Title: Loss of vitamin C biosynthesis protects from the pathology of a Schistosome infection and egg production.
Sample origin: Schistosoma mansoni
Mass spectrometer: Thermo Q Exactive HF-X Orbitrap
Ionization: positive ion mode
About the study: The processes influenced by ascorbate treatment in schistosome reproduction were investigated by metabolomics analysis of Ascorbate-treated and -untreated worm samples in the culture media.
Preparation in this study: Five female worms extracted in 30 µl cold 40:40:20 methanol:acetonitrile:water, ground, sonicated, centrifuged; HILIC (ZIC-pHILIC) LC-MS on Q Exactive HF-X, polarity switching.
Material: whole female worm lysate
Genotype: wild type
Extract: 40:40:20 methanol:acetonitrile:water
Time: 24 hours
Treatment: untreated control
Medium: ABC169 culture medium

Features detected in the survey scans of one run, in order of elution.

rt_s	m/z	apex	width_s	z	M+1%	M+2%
166	542.321	8.0e5	5	-	-	-
166	148.096	7.3e5	6	-	-	-
166	124.083	7.2e5	5	-	-	-
166	302.304	6.6e5	12	-	-	-
166	479.331	6.0e5	5	-	-	-
166	496.541	5.9e5	6	-	-	-
166	176.128	5.4e5	6	-	-	-
166	218.174	5.0e5	10	-	-	-
166	309.126	4.6e5	9	-	-	-
166	114.037	4.4e5	5	-	-	-
166	504.344	3.9e5	8	-	-	-
166	98.984	3.4e5	23	-	-	-
166	77.878	2.9e5	15	-	-	-
166	77.844	2.5e5	19	-	-	-
167	627.533	2.4e6	6	1	30	-
167	188.128	2.3e6	7	-	-	-
167	147.076	1.7e6	6	-	-	-
167	341.304	1.7e6	5	-	-	-
167	530.321	1.7e6	5	-	-	-
167	452.312	1.6e6	6	-	-	-
167	480.307	1.6e6	6	-	-	-
167	130.086	1.3e6	6	-	-	-
167	560.333	1.2e6	5	-	-	-
167	245.091	1.1e6	5	-	-	-
167	506.322	9.1e5	3	-	-	-
167	468.344	8.0e5	6	-	-	-
167	536.334	7.0e5	3	-	-	-
167	502.291	6.8e5	3	-	-	-
167	263.141	6.0e5	10	-	-	-
167	454.328	5.8e5	5	-	-	-
167	244.190	5.4e5	3	-	-	-
167	460.278	5.3e5	7	-	-	-
167	424.281	5.2e5	6	-	-	-
167	462.296	5.0e5	3	-	-	-
167	300.471	4.6e5	15	-	-	-
167	140.010	4.0e5	5	-	-	-
167	339.288	3.3e5	7	-	-	-
168	298.096	1.8e6	6	-	-	-
168	840.571	1.0e6	10	-	-	-
168	504.305	6.3e5	5	-	-	-
168	94.065	5.1e5	11	-	-	-
169	838.557	5.9e5	10	-	-	-
169	476.252	2.1e5	5	-	-	-
170	79.990	2.2e6	41	-	-	-
170	118.094	1.7e6	11	-	-	-
170	118.076	9.2e5	12	-	-	-
170	136.061	6.2e5	12	-	-	-
170	387.179	2.8e5	8	-	-	-
170	179.126	2.6e5	8	-	-	-
170	229.154	1.8e5	15	-	-	-
170	745.590	1.6e5	10	-	-	-
171	105.042	1.7e6	12	-	-	-
171	127.123	1.3e6	6	-	-	-
171	118.077	1.0e6	27	-	-	-
171	122.081	1.0e6	37	-	-	-
171	305.123	8.4e5	28	-	-	-
171	117.102	2.9e5	7	-	-	-
171	82.053	2.5e5	6	-	-	-
171	70.065	2.5e5	6	-	-	-
171	146.117	2.4e5	19	-	-	-
172	118.082	1.8e6	14	-	-	-
172	219.133	6.3e5	23	-	-	-
172	236.115	4.6e5	12	-	-	-
172	160.133	2.8e5	20	-	-	-
172	158.153	2.3e5	25	-	-	-
172	130.050	2.1e5	6	-	-	-
174	812.541	5.6e5	11	1	58	-
174	352.197	4.4e5	14	-	-	-
174	353.115	4.2e5	8	-	-	-
174	316.320	3.5e5	12	-	-	-
174	235.187	3.4e5	11	-	-	-
174	814.630	3.2e5	11	-	-	-
174	747.606	3.2e5	29	-	-	-
174	265.154	2.9e5	22	-	-	-
174	128.070	2.8e5	8	-	-	-
174	387.192	2.6e5	12	-	-	-
174	226.118	2.1e5	15	-	-	-
175	104.070	1.1e6	24	-	-	-
175	234.076	7.9e5	28	-	-	-
175	235.052	3.6e5	7	-	-	-
175	858.597	3.3e5	25	-	-	-
175	813.616	3.2e5	6	-	-	-
175	213.123	2.0e5	31	-	-	-
175	260.160	1.8e5	10	-	-	-
176	150.112	2.4e6	25	-	-	-
176	95.060	1.3e6	36	-	-	-
176	220.117	6.1e5	41	-	-	-
176	189.123	5.9e5	11	-	-	-
176	235.126	5.8e5	9	-	-	-
176	120.093	4.4e5	7	-	-	-
176	110.071	4.2e5	24	-	-	-
176	724.525	3.2e5	8	-	-	-
176	446.204	2.1e5	10	-	-	-
176	78.956	1.8e5	8	-	-	-
177	214.090	7.5e5	36	-	-	-
177	118.425	3.9e5	12	-	-	-
177	864.646	3.0e5	6	-	-	-
177	203.139	2.6e5	20	-	-	-
177	170.080	2.0e5	15	-	-	-
177	100.075	1.7e5	11	-	-	-
177	192.138	1.7e5	12	-	-	-
178	784.579	7.8e5	24	-	-	-
178	542.258	3.9e5	15	-	-	-
178	746.567	3.1e5	26	-	-	-
178	215.138	1.6e5	8	-	-	-
179	168.065	1.6e6	19	-	-	-
179	458.345	1.7e5	14	-	-	-
180	90.091	6.4e5	32	-	-	-
180	833.585	3.7e5	40	-	-	-
180	663.451	3.2e5	16	-	-	-
180	157.045	3.1e5	17	-	-	-
180	119.114	2.4e5	10	-	-	-
180	100.112	2.4e5	26	-	-	-
180	792.552	2.1e5	23	-	-	-
182	118.093	1.3e6	11	-	-	-
182	208.169	1.9e5	11	-	-	-
183	150.054	1.1e6	12	-	-	-
183	162.112	6.9e5	23	-	-	-
183	804.549	3.3e5	25	-	-	-
183	199.180	2.2e5	28	-	-	-
183	285.133	2.0e5	23	-	-	-
183	111.091	1.4e5	9	-	-	-
184	215.256	4.1e5	20	-	-	-
184	81.988	1.9e5	12	-	-	-
184	423.181	1.8e5	15	-	-	-
185	130.086	2.9e5	26	-	-	-
185	387.179	2.3e5	27	-	-	-
185	122.096	1.8e5	8	-	-	-
186	239.105	6.0e5	29	-	-	-
186	117.734	2.2e5	14	-	-	-
186	502.372	1.6e5	18	-	-	-
187	112.087	6.2e5	35	-	-	-
187	862.630	3.4e5	33	-	-	-
187	598.267	3.3e5	23	-	-	-
187	212.102	3.0e5	16	-	-	-
187	860.612	3.0e5	32	-	-	-
187	774.599	1.5e5	9	-	-	-
188	225.396	5.9e5	22	-	-	-
188	797.587	2.3e5	9	-	-	-
188	89.079	1.4e5	14	-	-	-
190	104.107	2.3e6	14	-	-	-
190	637.303	6.4e5	36	1	38	-
190	74.097	3.9e5	10	-	-	-
190	111.055	3.5e5	27	-	-	-
190	478.321	3.4e5	30	-	-	-
190	707.425	1.7e5	8	-	-	-
190	310.201	1.5e5	16	-	-	-
191	213.098	1.0e6	39	-	-	-
191	270.315	7.2e5	9	-	-	-
191	231.170	5.6e5	22	-	-	-
191	169.133	3.4e5	14	-	-	-
191	367.367	2.1e5	10	-	-	-
191	328.320	1.9e5	10	-	-	-
191	750.542	1.6e5	8	-	-	-
191	899.646	1.6e5	16	-	-	-
192	118.078	1.4e6	16	-	-	-
192	250.050	7.7e5	39	-	-	-
192	117.102	2.5e5	16	-	-	-
192	165.113	2.3e5	41	-	-	-
192	458.346	2.2e5	32	-	-	-
192	510.390	1.9e5	8	-	-	-
192	70.065	1.8e5	9	-	-	-
192	361.273	1.8e5	9	-	-	-
192	172.152	1.8e5	39	-	-	-
193	116.107	3.7e5	15	-	-	-
193	119.152	2.9e5	18	-	-	-
193	262.201	2.9e5	26	-	-	-
194	195.076	4.7e5	16	-	-	-
194	120.093	4.7e5	22	-	-	-
194	120.081	3.3e5	20	-	-	-
194	654.330	2.7e5	27	-	-	-
194	276.133	2.3e5	14	-	-	-
194	286.337	2.1e5	22	-	-	-
195	302.304	1.7e6	18	1	20	-
195	356.066	5.6e5	16	-	-	-
195	344.160	3.5e5	31	-	-	-
195	214.179	2.3e5	16	-	-	-
196	83.061	2.6e5	9	-	-	-
196	208.117	2.1e5	7	-	-	-
197	346.331	7.6e5	18	-	-	-
197	225.397	5.3e5	18	-	-	-
197	212.102	4.0e5	12	-	-	-
197	208.169	2.4e5	12	-	-	-
197	702.563	2.0e5	9	-	-	-
197	306.306	2.0e5	22	-	-	-
197	339.288	1.8e5	19	-	-	-
197	258.169	1.7e5	25	-	-	-
199	118.078	2.0e6	7	-	-	-
199	118.094	1.3e6	10	-	-	-
199	255.218	9.4e5	12	2	36	-
199	284.294	3.6e5	22	-	-	-
199	210.134	3.5e5	33	-	-	-
199	97.039	2.7e5	13	-	-	-
199	566.316	2.4e5	11	-	-	-
199	332.206	2.1e5	9	-	-	-
199	554.441	2.1e5	17	-	-	-
199	830.567	2.0e5	11	-	-	-
199	415.000	2.0e5	15	-	-	-
199	77.822	1.6e5	66	-	-	-
200	623.314	1.3e6	15	1	40	-
200	221.169	1.1e6	9	2	42	-
200	639.288	9.5e5	11	1	52	-
200	329.173	8.4e5	32	-	-	-
200	784.582	8.0e5	16	-	-	-
200	118.425	4.2e5	23	-	-	-
200	117.749	4.1e5	9	-	-	-
200	76.039	2.2e5	35	-	-	-
201	132.101	2.5e6	39	-	-	-
201	188.070	1.2e6	13	-	-	-
201	587.354	8.4e5	15	1	24	-
201	141.071	5.1e5	9	-	-	-
201	354.078	4.6e5	11	-	-	-
201	346.309	4.6e5	10	-	-	-
201	125.071	4.6e5	8	-	-	-
201	226.179	4.1e5	8	-	-	-
201	98.984	3.5e5	24	-	-	-
201	347.334	3.1e5	9	-	-	-
201	179.125	3.1e5	34	-	-	-
201	75.100	2.2e5	18	-	-	-
201	300.470	2.1e5	34	-	-	-
201	463.145	1.7e5	15	-	-	-
202	119.083	1.1e6	42	-	-	-
202	565.312	4.1e5	14	-	-	-
202	212.102	3.9e5	9	-	-	-
202	119.152	2.7e5	18	-	-	-
202	439.290	2.5e5	8	-	-	-
202	100.075	1.9e5	13	-	-	-
202	140.010	1.6e5	13	-	-	-
203	118.064	8.7e5	5	-	-	-
203	555.291	3.4e5	16	-	-	-
203	430.387	3.2e5	25	-	-	-
203	111.055	1.8e5	10	-	-	-
203	858.596	1.2e5	16	-	-	-
204	247.166	1.4e6	23	1	15	-
204	123.116	6.2e5	18	-	-	-
204	118.101	5.3e5	26	-	-	-
204	441.331	3.8e5	14	-	-	-
204	526.312	3.5e5	24	-	-	-
204	81.070	2.2e5	13	-	-	-
205	136.021	2.7e5	7	-	-	-
205	96.044	1.5e5	14	-	-	-
207	279.093	1.3e5	16	-	-	-
208	559.322	4.6e5	15	1	41	-
208	84.064	2.4e5	33	-	-	-
208	546.399	2.0e5	5	-	-	-
208	768.551	1.6e5	22	-	-	-
208	361.342	1.1e5	8	-	-	-
209	313.273	2.8e5	16	-	-	-
209	796.582	1.2e5	16	-	-	-
211	144.065	1.3e5	14	-	-	-
211	262.200	9.6e4	14	-	-	-
212	318.299	9.3e5	17	-	-	-
212	415.351	2.2e5	10	-	-	-
212	419.274	1.6e5	7	-	-	-
212	385.151	1.0e5	6	-	-	-
212	89.511	8.0e4	9	-	-	-
213	228.231	9.6e4	9	-	-	-
215	302.195	1.5e6	23	1	14	-
215	213.159	1.8e5	7	-	-	-
215	794.566	1.4e5	10	-	-	-
216	298.309	3.1e5	16	-	-	-
216	359.072	1.4e5	16	-	-	-
216	192.138	9.5e4	11	-	-	-
217	118.093	1.0e6	7	-	-	-
217	82.052	1.4e5	40	-	-	-
217	147.112	1.1e5	10	-	-	-
217	193.001	1.0e5	14	-	-	-
218	318.277	9.0e4	15	-	-	-
219	429.087	2.2e5	49	-	-	-
219	117.102	2.1e5	26	-	-	-
219	128.953	2.0e5	17	-	-	-
219	114.055	1.8e5	17	-	-	-
219	70.065	1.5e5	17	-	-	-
219	144.927	1.4e5	19	-	-	-
219	80.948	1.2e5	14	-	-	-
219	228.195	9.9e4	8	-	-	-
220	502.372	2.1e5	27	-	-	-
221	202.187	4.6e5	13	-	-	-
221	202.232	4.5e5	17	-	-	-
221	242.283	3.8e5	26	-	-	-
221	256.299	3.4e5	35	-	-	-
221	245.190	2.6e5	15	-	-	-
221	85.065	1.1e5	8	-	-	-
223	160.901	9.4e4	10	-	-	-
223	77.845	8.9e4	8	-	-	-
224	202.161	1.9e5	9	-	-	-
224	446.118	1.4e5	21	-	-	-
225	524.368	1.6e6	5	1	21	-
225	118.093	1.3e6	19	-	-	-
225	402.356	7.0e5	9	-	-	-
225	835.601	4.3e5	10	-	-	-
225	118.038	2.9e5	10	-	-	-
225	837.617	2.3e5	24	-	-	-
225	123.117	2.2e5	11	-	-	-
225	227.211	1.8e5	16	-	-	-
225	369.383	1.7e5	33	-	-	-
225	248.210	1.4e5	21	-	-	-
225	300.471	1.3e5	9	-	-	-
226	319.258	1.8e6	14	1	20	-
226	118.061	1.7e6	6	-	-	-
226	84.081	7.1e5	29	-	-	-
226	130.086	1.9e5	13	-	-	-
227	118.122	2.5e6	7	-	-	-
227	246.186	1.2e6	11	1	17	-
227	203.177	2.9e5	7	-	-	-
227	97.076	2.5e5	18	-	-	-
228	235.201	1.2e6	14	-	-	-
228	117.035	1.8e5	16	-	-	-
228	221.084	1.4e5	19	-	-	-
229	72.081	1.5e5	15	-	-	-
229	213.159	1.3e5	9	-	-	-
231	101.071	4.8e5	8	-	-	-
231	355.068	1.7e5	21	-	-	-
231	295.164	1.6e5	5	-	-	-
231	189.123	1.1e5	8	-	-	-
232	526.429	1.1e5	10	-	-	-
233	118.122	2.2e6	7	1	13	-
233	118.077	1.4e6	8	-	-	-
233	239.175	6.1e5	10	-	-	-
233	118.038	3.7e5	22	-	-	-
233	128.106	1.8e5	11	-	-	-
234	120.093	2.8e5	11	-	-	-
234	87.100	2.1e5	19	-	-	-
234	172.152	1.4e5	6	-	-	-
235	99.055	8.8e5	74	-	-	-
235	348.325	2.0e5	33	-	-	-
235	80.049	1.9e5	17	-	-	-
235	364.245	1.2e5	15	-	-	-
236	186.184	1.0e6	15	-	-	-
236	172.094	6.2e5	6	-	-	-
236	126.055	2.2e5	14	-	-	-
236	144.065	1.5e5	10	-	-	-
237	194.119	4.9e5	6	-	-	-
237	241.203	3.3e5	6	-	-	-
237	162.075	2.5e5	14	-	-	-
237	136.021	2.3e5	30	-	-	-
237	159.112	1.3e5	11	-	-	-
237	383.216	1.1e5	9	-	-	-
239	229.154	3.2e5	14	-	-	-
239	208.169	1.4e5	7	-	-	-
240	121.039	4.7e5	37	-	-	-
240	187.126	2.0e5	11	-	-	-
240	692.821	1.7e5	15	-	-	-
240	207.017	1.6e5	10	-	-	-
240	248.058	1.4e5	38	-	-	-
240	77.811	1.3e5	34	-	-	-
241	118.093	1.5e6	27	-	-	-
241	84.044	5.4e5	16	-	-	-
242	118.078	1.1e6	15	-	-	-
242	203.138	2.7e5	13	-	-	-
243	112.087	4.1e5	25	-	-	-
243	377.144	3.6e5	16	-	-	-
243	117.102	2.2e5	19	-	-	-
243	77.868	1.3e5	16	-	-	-
244	200.164	2.7e5	17	-	-	-
244	402.178	1.9e5	53	-	-	-
245	651.794	4.8e5	23	-	-	-
245	323.195	3.2e5	11	-	-	-
245	114.073	1.8e5	21	-	-	-
245	206.991	1.4e5	14	-	-	-
245	111.091	1.3e5	22	-	-	-
247	139.050	5.2e5	16	-	-	-
247	446.118	2.6e5	11	-	-	-
247	355.069	2.1e5	16	-	-	-
247	110.060	1.7e5	13	-	-	-
247	167.089	1.6e5	8	-	-	-
248	233.149	3.1e5	26	-	-	-
249	136.061	1.6e6	22	-	-	-
249	138.091	8.3e5	9	-	-	-
249	127.123	5.2e5	27	-	-	-
249	865.959	3.4e5	9	-	-	-
249	116.107	2.5e5	15	-	-	-
249	130.049	2.5e5	18	-	-	-
249	215.102	1.6e5	10	-	-	-
249	100.075	1.5e5	26	-	-	-
249	213.159	1.4e5	9	-	-	-
250	120.081	3.3e5	17	-	-	-
250	114.055	1.6e5	9	-	-	-
251	119.153	2.6e5	22	-	-	-
252	228.267	6.9e5	30	-	-	-
253	223.063	2.9e5	17	-	-	-
253	81.045	2.8e5	42	-	-	-
255	231.144	1.1e6	18	-	-	-
255	117.749	4.9e5	13	-	-	-
255	515.167	2.5e5	11	-	-	-
255	463.146	1.8e5	27	-	-	-
255	368.159	1.6e5	11	-	-	-
256	117.034	3.0e5	50	-	-	-
257	115.069	4.6e5	16	-	-	-
257	120.081	3.5e5	13	-	-	-
257	663.450	2.7e5	23	-	-	-
258	136.048	3.5e5	14	-	-	-
259	118.079	2.1e6	14	-	-	-
259	146.081	3.5e5	43	-	-	-
259	126.055	3.4e5	35	-	-	-
259	209.103	1.7e5	13	-	-	-
259	232.154	1.5e5	16	-	-	-
259	77.844	1.2e5	17	-	-	-
260	118.061	1.7e6	9	-	-	-
260	76.039	2.5e5	27	-	-	-
